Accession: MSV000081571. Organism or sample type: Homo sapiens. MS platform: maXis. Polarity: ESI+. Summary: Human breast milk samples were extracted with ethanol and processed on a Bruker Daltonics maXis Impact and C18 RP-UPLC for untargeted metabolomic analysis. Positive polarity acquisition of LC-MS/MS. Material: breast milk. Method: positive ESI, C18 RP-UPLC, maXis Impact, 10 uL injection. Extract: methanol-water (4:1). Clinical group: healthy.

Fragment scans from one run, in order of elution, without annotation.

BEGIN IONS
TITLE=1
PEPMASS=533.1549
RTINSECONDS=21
362.0969 100
272.0657 41
191.0390 40
353.0909 39
263.0598 25
182.0333 20
200.0436 18
281.0692 17
321.0494 17
344.0861 16
279.0387 10
261.0273 8
332.0865 6
251.0619 5
323.0788 5
381.0728 4
363.0953 4
161.0258 3
363.0625 3
127.0382 3
242.0561 3
273.0673 3
97.0279 2
254.0582 2
262.0352 2
364.0917 2
333.0509 2
219.0163 2
END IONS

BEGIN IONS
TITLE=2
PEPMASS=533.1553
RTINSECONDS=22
362.0973 100
353.0918 43
272.0654 43
191.0387 37
263.0606 24
281.0712 22
182.0338 17
200.0454 17
321.0487 15
279.0403 10
363.0987 10
344.0863 9
261.0280 6
363.0595 5
354.0955 4
332.0875 4
381.0718 3
242.0536 3
273.0669 3
254.0535 2
251.0603 2
364.0959 2
161.0298 2
192.0459 2
333.0505 2
127.0412 2
219.0199 2
405.0777 2
END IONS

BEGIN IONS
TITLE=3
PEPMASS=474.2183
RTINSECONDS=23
132.1016 100
86.0974 30
145.0492 13
133.1100 7
132.0722 6
132.1326 5
87.0998 4
281.0966 4
127.0371 4
182.0314 4
191.0374 3
116.0710 3
263.0659 3
276.0005 3
163.0578 3
174.1137 3
221.0225 3
230.9559 2
196.9839 2
114.0820 2
438.1985 2
330.0841 2
199.1010 2
326.1126 2
END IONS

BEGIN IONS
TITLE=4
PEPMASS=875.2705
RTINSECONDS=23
362.0966 100
533.1534 12
363.0989 8
533.6563 5
353.0911 3
534.1602 2
364.0868 2
272.0642 1
281.0703 1
END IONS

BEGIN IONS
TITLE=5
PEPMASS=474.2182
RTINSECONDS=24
132.1013 100
86.0945 26
132.0775 21
163.0579 17
133.1040 15
145.0480 12
200.0518 12
87.0991 11
381.0772 11
191.0410 9
362.0910 8
193.9966 8
246.0553 7
212.0288 7
203.0761 7
295.0250 6
86.1148 6
133.0631 6
363.0686 5
226.0311 5
155.0261 5
END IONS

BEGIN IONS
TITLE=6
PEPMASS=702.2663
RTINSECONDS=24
362.0970 100
163.0601 36
353.0929 18
325.1131 17
365.1060 16
145.0497 14
272.0657 9
281.0688 7
363.0990 7
343.1232 4
263.0604 4
164.0642 4
127.0397 3
344.0854 3
326.1180 3
321.0486 2
200.0461 2
97.0288 2
191.0391 2
181.0709 2
85.0294 1
91.0384 1
344.1221 1
354.0953 1
END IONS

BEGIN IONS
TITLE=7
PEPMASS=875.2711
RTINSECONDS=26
362.0971 100
533.1547 13
363.1011 8
533.6573 6
353.0927 3
364.0952 2
534.1568 1
END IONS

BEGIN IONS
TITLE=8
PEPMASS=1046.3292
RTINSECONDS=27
362.0971 100
533.1548 44
533.6570 20
365.1050 14
363.1006 6
366.1397 5
534.1553 5
325.1135 5
343.1234 4
534.6646 3
163.0616 3
364.0905 2
204.0855 2
360.1514 1
353.0935 1
704.7081 1
145.0506 1
535.1459 1
536.6710 1
127.0365 1
END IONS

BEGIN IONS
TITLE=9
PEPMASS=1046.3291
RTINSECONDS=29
362.0966 100
533.1551 45
533.6573 19
365.1065 17
363.1007 10
534.1568 9
325.1147 6
366.1413 5
163.0615 5
343.1269 3
204.0866 3
360.1528 2
344.1247 2
534.6563 2
326.1182 1
281.0687 1
535.1507 1
364.0855 1
END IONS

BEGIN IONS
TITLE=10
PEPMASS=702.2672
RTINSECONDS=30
362.0968 100
163.0597 39
353.0923 20
325.1129 18
145.0501 16
365.1045 13
272.0673 10
281.0718 6
363.0986 6
263.0587 6
343.1224 5
164.0644 5
127.0398 4
191.0403 3
326.1170 3
91.0390 2
344.0880 2
97.0277 2
200.0437 2
85.0278 2
533.1534 1
181.0710 1
321.0494 1
279.0384 1
146.0540 1
END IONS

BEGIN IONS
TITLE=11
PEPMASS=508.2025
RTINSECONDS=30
120.0810 100
166.0859 73
121.0853 11
149.0601 9
163.0607 7
103.0551 6
131.0523 5
365.1023 5
167.0860 4
347.1051 4
200.0443 3
203.0508 3
107.0543 3
127.0462 2
280.0326 2
150.0610 2
277.0086 2
120.1255 2
386.0299 2
132.0519 2
242.0557 2
END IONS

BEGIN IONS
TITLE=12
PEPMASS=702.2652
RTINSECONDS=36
362.0966 100
163.0601 34
365.1042 22
353.0919 16
325.1132 16
272.0652 11
145.0499 8
343.1264 6
281.0702 5
363.0985 5
263.0568 4
321.0481 3
164.0627 3
344.0890 3
191.0377 3
91.0399 2
85.0299 2
146.0505 2
326.1150 2
97.0296 2
360.1490 2
115.0388 1
200.0464 1
127.0381 1
251.0603 1
332.0874 1
354.0923 1
152.0332 1
END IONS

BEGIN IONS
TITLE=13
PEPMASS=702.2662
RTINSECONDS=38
362.0973 100
163.0604 42
365.1059 25
353.0925 16
145.0487 13
325.1175 11
281.0713 9
363.1011 9
272.0656 8
343.1276 4
344.0853 4
97.0283 3
127.0387 3
263.0567 3
326.1172 3
200.0462 2
321.0483 2
323.0807 2
85.0294 2
273.0650 2
181.0708 2
91.0372 1
164.0633 1
362.2191 1
332.0869 1
533.1623 1
364.0975 1
357.2114 1
END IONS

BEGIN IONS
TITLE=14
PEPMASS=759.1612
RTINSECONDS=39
483.1008 100
321.0502 65
279.0365 59
603.1458 55
435.0544 48
417.0469 41
484.1007 24
365.1112 19
437.0572 17
419.0478 14
604.1472 13
436.0575 13
297.0462 11
399.0856 10
325.1170 9
280.0391 8
511.1621 7
322.0542 7
418.0472 7
397.0359 7
310.0188 7
420.0508 7
484.0600 6
661.2531 6
168.0632 6
199.0694 6
485.1057 6
261.0260 5
END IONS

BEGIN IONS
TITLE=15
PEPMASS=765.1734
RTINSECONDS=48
365.1042 100
427.0677 16
279.0362 15
322.0518 15
483.0996 14
321.0485 13
486.1173 11
327.0057 10
337.1094 9
513.3376 9
456.3423 8
366.1102 8
291.0806 7
393.0664 7
267.0026 7
423.0693 7
163.0645 7
324.0613 7
491.0531 6
246.9794 6
424.0183 6
347.0854 6
489.0171 6
476.0167 5
187.0846 5
459.8562 5
686.4147 5
END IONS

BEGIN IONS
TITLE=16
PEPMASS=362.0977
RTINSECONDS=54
191.0385 100
237.0346 93
321.0500 93
261.0302 82
173.0260 68
182.0379 65
272.0797 64
127.0435 63
85.0306 60
182.9930 56
97.0297 55
171.0005 55
219.0181 55
98.9753 53
279.0421 53
195.0061 52
254.9229 42
305.0836 42
200.0419 39
251.0656 39
136.0108 38
203.0535 37
218.9875 37
155.0238 36
163.0665 34
107.0061 34
161.0266 33
132.0221 32
END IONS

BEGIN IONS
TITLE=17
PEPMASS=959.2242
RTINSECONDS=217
286.1768 100
211.1416 26
183.1487 13
287.1821 13
337.1067 11
184.1500 10
385.2412 6
288.1756 6
859.4003 6
888.1677 6
189.1275 6
912.6783 5
800.9102 5
788.8638 5
157.0594 5
205.0796 5
513.8062 5
143.1155 4
614.3290 4
885.8707 4
447.9079 4
712.5977 4
826.1108 4
948.6656 4
911.9224 4
787.8903 4
954.9578 4
702.7123 4
END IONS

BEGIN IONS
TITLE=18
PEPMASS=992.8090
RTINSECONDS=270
169.1328 100
197.1300 80
396.2234 77
183.1490 73
325.1872 71
862.4788 68
205.1198 68
211.1424 65
572.3311 64
448.2283 62
280.1676 61
729.4000 57
426.2328 55
252.1083 55
298.1716 54
721.4687 52
495.2931 52
933.5098 47
408.2213 45
603.8501 45
608.3763 44
863.4717 44
603.3503 43
730.4032 43
136.0756 43
622.3931 42
282.1763 41
939.5375 41
END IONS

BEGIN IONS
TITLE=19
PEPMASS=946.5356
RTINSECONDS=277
183.1494 100
213.1605 70
354.1770 65
226.1184 64
185.1646 59
310.2120 53
453.2426 52
211.1456 51
205.1180 44
552.3160 42
280.1667 41
448.2293 29
325.1898 29
862.4741 29
169.1325 27
197.1298 25
572.8356 24
553.3212 24
230.1141 24
729.4099 24
762.4472 24
243.1100 23
426.2364 22
663.3799 22
564.3094 21
298.1750 21
395.3004 21
252.1101 20
END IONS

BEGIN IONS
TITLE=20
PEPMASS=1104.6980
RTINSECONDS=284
226.1167 100
183.1494 55
268.1660 47
410.2364 40
453.2448 37
340.1616 35
261.1232 35
1071.5604 35
566.3196 31
578.2966 30
1072.0618 28
1072.5626 28
318.1463 27
211.1445 27
973.9948 25
136.0760 24
367.2343 23
198.1241 22
473.2395 22
1030.5325 21
227.1035 21
233.1306 20
1022.5395 19
245.1276 19
480.3199 19
344.1973 18
422.2391 18
282.1850 18
END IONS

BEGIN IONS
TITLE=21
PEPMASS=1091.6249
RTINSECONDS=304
226.1195 100
183.1492 52
211.1451 42
327.1656 24
578.2938 23
198.1238 23
436.2533 21
136.0755 20
268.1642 18
323.1723 17
511.2790 17
480.3139 17
181.0951 17
566.3202 16
473.2318 15
227.1183 15
367.2329 15
197.1267 15
217.1349 14
465.2225 13
169.0983 13
245.1303 13
1059.6296 12
318.1414 12
453.2409 12
410.2377 12
408.2635 12
282.1844 12
END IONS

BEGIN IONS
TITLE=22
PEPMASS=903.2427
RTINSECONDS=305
226.1187 100
211.1438 39
183.1478 35
110.0736 34
624.3746 27
101.0737 27
169.1367 25
217.1330 24
862.4823 23
340.1604 21
354.1702 20
298.1795 20
323.1717 19
426.2327 18
327.1737 17
397.2177 16
325.1835 16
199.1111 15
198.1210 15
466.2490 14
604.3389 14
212.1488 13
159.0886 13
155.0919 13
396.2228 12
268.1655 12
507.2188 12
233.1276 12
END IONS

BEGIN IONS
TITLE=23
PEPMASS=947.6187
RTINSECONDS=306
226.1187 100
211.1438 74
183.1491 53
323.1728 33
198.1232 26
354.1774 21
453.2409 18
624.3719 18
268.1626 18
115.0893 16
473.2361 16
245.1238 16
294.1845 16
410.2442 15
169.0990 15
367.2293 15
340.1612 14
436.2578 14
136.0755 14
120.0811 13
226.1524 13
282.1757 13
598.3026 13
185.1298 12
776.4669 12
217.1348 12
511.2915 12
110.0723 12
END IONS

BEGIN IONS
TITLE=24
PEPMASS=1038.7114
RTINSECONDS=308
226.1186 100
436.2556 42
183.1504 38
327.1671 37
198.1260 36
437.2209 33
339.1984 33
211.1567 26
245.1292 26
473.2429 25
268.1622 24
136.0741 24
340.1683 24
410.2424 23
233.1295 23
169.1365 22
227.1060 22
480.3174 21
453.2442 21
578.3024 20
212.1030 20
217.1310 20
396.2326 19
448.2268 19
1030.5327 19
181.0983 17
226.1555 17
445.2434 17
END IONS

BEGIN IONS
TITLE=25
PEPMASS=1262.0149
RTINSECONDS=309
226.1177 100
183.1493 44
436.2569 40
211.1420 38
203.1199 36
198.1241 33
511.2905 32
323.1718 25
624.3713 25
470.2435 24
197.1283 22
598.2997 22
440.2525 19
327.1624 18
1059.5989 17
310.2133 16
339.2002 16
437.2585 16
453.2351 15
408.2586 15
438.3023 15
1060.6199 15
862.4742 15
155.1170 15
169.1360 15
226.1511 14
354.1729 14
487.2671 14
END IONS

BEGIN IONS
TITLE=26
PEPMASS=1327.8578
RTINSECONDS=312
226.1184 100
436.2531 79
399.2214 55
286.1359 52
381.2089 43
624.3649 41
437.2591 35
598.3041 35
323.1741 29
309.1594 28
862.4854 27
183.1495 27
211.1434 26
1060.5859 25
268.1283 23
408.2632 22
212.1484 21
1280.1860 21
1059.6168 21
946.5225 19
327.1679 19
697.3672 18
157.0981 18
512.2914 18
371.2261 18
339.1990 18
448.2270 18
721.4178 18
END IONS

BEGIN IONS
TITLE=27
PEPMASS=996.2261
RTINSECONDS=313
226.1189 100
183.1484 76
323.1706 52
286.1414 52
268.1310 50
211.1440 49
436.2533 47
381.2131 43
624.3754 39
169.1331 27
115.0852 27
354.1828 27
511.2867 26
327.1652 26
198.1237 24
282.1819 22
371.2270 22
598.3048 21
697.3706 21
226.1524 21
453.2437 20
729.4063 19
399.2225 18
181.0989 17
185.0909 17
663.4127 17
862.4771 17
408.2600 17
END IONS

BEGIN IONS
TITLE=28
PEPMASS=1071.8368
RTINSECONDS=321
226.1172 100
183.1492 51
211.1448 44
354.1772 28
436.2554 26
323.1699 24
198.1255 21
624.3698 21
169.1351 19
452.2825 18
396.2202 18
226.1586 17
184.1538 17
325.1866 16
598.3002 16
440.2522 15
242.1495 15
626.8916 15
776.4717 15
511.2850 15
631.3735 15
280.1653 14
789.4418 13
245.1301 13
169.0961 12
371.1424 12
410.2362 12
313.1840 12
END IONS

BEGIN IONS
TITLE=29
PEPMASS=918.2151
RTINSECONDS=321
226.1192 100
183.1487 55
211.1421 33
436.2563 28
327.1638 26
323.1690 24
217.1341 21
198.1217 20
599.3094 19
282.1878 18
268.1628 18
129.1012 18
640.3738 17
572.3267 17
309.1576 16
624.3753 15
197.1286 15
697.3669 14
470.2424 14
509.3148 14
379.2268 14
511.2923 14
336.1685 13
260.1054 13
427.2047 13
226.1583 13
227.1175 12
339.2042 12
END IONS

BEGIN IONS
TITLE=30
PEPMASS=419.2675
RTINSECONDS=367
265.1338 100
247.1198 74
283.1461 22
248.1257 15
266.1342 12
229.1100 12
211.1008 9
230.9022 8
274.9283 7
131.0030 7
153.0109 6
317.0711 6
182.9925 6
167.0224 6
248.2745 6
353.1442 6
419.2614 5
83.9773 5
234.0572 5
212.0042 5
155.0225 5
243.2329 5
249.9619 5
401.2604 5
283.1816 5
336.9822 5
217.9027 5
221.1083 5
END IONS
